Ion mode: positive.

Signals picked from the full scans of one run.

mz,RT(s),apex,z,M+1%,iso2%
210.127,467,9.8e3,1,15,-
427.304,467,7.7e3,-,-,-
584.473,468,1.1e4,-,-,-
104.106,468,6.4e3,-,-,-
589.425,468,4.2e3,-,-,-
538.484,468,4.1e3,-,-,-
516.383,468,4.0e3,-,-,-
512.499,468,2.9e4,1,32,6
553.402,468,1.6e4,-,-,-
331.262,469,1.2e4,1,22,-
375.225,469,6.5e3,-,-,-
540.446,469,1.1e4,1,30,-
441.249,469,5.2e3,1,27,-
280.095,469,4.5e3,-,-,-
718.556,469,4.5e3,-,-,-
438.501,469,4.3e3,-,-,-
379.282,469,2.7e4,1,20,-
265.253,469,2.7e4,1,17,-
247.241,469,9.5e3,-,-,-
380.282,469,5.1e3,-,-,-
266.254,469,4.9e3,-,-,-
545.400,469,4.4e3,1,57,-
518.365,470,4.7e3,1,35,-
580.334,470,4.0e3,-,-,-
558.352,470,2.5e4,-,-,-
559.363,470,6.7e3,-,-,-
91.505,470,1.6e4,-,-,-
496.420,470,7.5e3,-,-,-
578.418,471,3.1e4,1,24,-
289.254,471,1.0e4,-,-,-
501.376,471,6.5e3,-,-,-
445.333,471,4.6e3,-,-,-
220.023,471,3.7e3,-,-,-
363.182,471,3.1e4,1,21,38
194.153,471,1.7e4,-,-,-
600.400,471,1.6e4,1,29,-
351.227,471,1.2e4,1,18,-
199.188,471,9.6e3,-,-,-
345.207,471,5.1e3,-,-,-
700.489,471,4.0e3,-,-,-
